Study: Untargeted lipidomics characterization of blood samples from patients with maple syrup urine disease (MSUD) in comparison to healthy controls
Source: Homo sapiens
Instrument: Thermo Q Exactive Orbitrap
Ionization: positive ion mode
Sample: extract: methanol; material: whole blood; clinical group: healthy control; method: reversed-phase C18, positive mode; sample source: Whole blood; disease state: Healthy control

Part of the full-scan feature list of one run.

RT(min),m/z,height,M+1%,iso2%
2.55,448.9783,3.9e4,-,-
2.55,156.1496,3.1e4,-,-
2.58,778.5371,3.2e5,49,-
2.58,736.6558,1.6e5,-,-
2.58,240.2321,3.2e4,-,-
2.58,468.3896,2.9e4,-,-
2.60,366.3729,3.9e5,26,-
2.60,676.5897,1.2e5,-,-
2.60,341.3048,1.2e5,-,-
2.60,902.6777,6.4e4,-,-
2.62,813.6469,3.3e5,50,-
2.62,227.1277,3.9e4,-,-
2.62,166.0863,2.8e4,-,-
2.64,776.5432,3.5e5,-,-
2.64,814.6027,3.0e5,-,-
2.64,551.5030,1.9e5,-,-
2.64,712.4911,1.5e5,-,-
2.64,425.3623,1.3e5,-,-
2.64,485.3025,1.2e5,-,-
2.64,745.5859,1.2e5,-,-
2.64,630.5495,1.1e5,-,-
2.64,697.4793,9.6e4,-,-
2.64,816.6097,8.7e4,-,-
2.64,900.6673,6.7e4,-,-
2.64,789.6185,5.1e4,-,-
2.68,520.5080,1.7e5,-,-
2.68,124.9997,1.2e5,-,-
2.68,264.2685,7.4e4,-,-
2.70,626.2154,1.8e5,-,-
2.70,865.5771,1.7e5,-,-
2.72,738.5057,3.6e5,-,-
2.72,727.5675,3.6e5,-,-
2.72,726.5071,2.5e5,-,-
2.72,461.3621,2.4e5,-,-
2.72,701.5058,1.1e5,-,-
2.74,195.6397,4.0e5,-,-
2.74,1461.1329,3.6e5,108,-
2.74,749.6128,2.8e5,-,-
2.74,226.1200,2.7e5,-,-
2.74,155.1542,2.5e5,-,-
2.74,170.0964,1.7e5,-,-
2.74,644.5960,9.7e4,-,-
2.74,168.1746,8.5e4,-,-
2.74,170.1733,7.4e4,-,-
2.74,175.0900,5.1e4,-,-
2.74,152.1434,4.7e4,-,-
2.77,684.2034,7.2e4,-,-
2.77,283.2630,6.2e4,-,-
2.79,606.5521,2.2e5,-,-
2.79,579.5331,1.8e5,-,-
2.79,686.5560,1.2e5,-,-
2.81,720.6048,3.3e5,-,-
2.81,717.5577,2.2e5,-,-
2.81,303.2316,6.7e4,-,-
2.81,269.2475,5.9e4,-,-
2.81,183.1016,4.4e4,-,-
2.83,822.5976,3.5e5,73,-
2.83,186.9952,8.0e4,-,-
2.83,227.2003,6.2e4,-,-
2.83,172.1526,5.8e4,-,-
2.83,199.1804,4.9e4,-,-
2.85,816.5855,1.9e5,-,-
2.87,1452.0940,2.9e5,-,-
2.87,264.1448,5.8e4,-,-
2.89,848.5600,2.6e5,-,-
2.91,603.5340,3.6e5,-,-
2.91,267.1720,8.6e4,-,-
2.93,862.6325,3.2e5,54,-
2.93,847.6293,2.2e5,-,-
2.93,668.6176,2.2e5,-,-
2.93,918.7383,1.1e5,-,-
2.95,854.6753,3.4e5,-,-
2.95,583.5120,2.8e5,-,-
2.95,848.6895,2.6e5,-,-
2.95,682.5455,1.2e5,-,-
2.95,922.7649,7.0e4,-,-
2.97,197.1513,3.4e5,-,-
2.97,197.4021,1.6e5,-,-
2.97,843.7046,1.2e5,-,-
2.97,730.6085,1.1e5,-,-
2.97,420.3316,6.4e4,-,-
2.99,608.5244,3.1e5,50,-
2.99,849.6210,2.5e5,63,-
2.99,282.2788,1.8e5,-,-
2.99,875.7197,1.4e5,-,-
3.01,804.5876,2.9e5,51,-
3.01,872.6847,1.8e5,-,-
3.01,920.7537,1.8e5,-,-
3.01,141.1385,1.5e5,-,-
3.01,402.3448,7.7e4,-,-
3.01,159.1129,7.6e4,-,-
3.04,712.5855,3.3e5,53,-
3.04,696.6505,1.9e5,-,-
3.04,946.7686,1.2e5,-,-
3.04,333.2998,6.6e4,-,-
3.06,866.6627,3.6e5,-,-
3.06,512.5039,1.7e5,-,-
3.06,661.5570,1.5e5,-,-
3.06,148.8715,1.1e5,-,-
3.06,726.5713,8.6e4,-,-
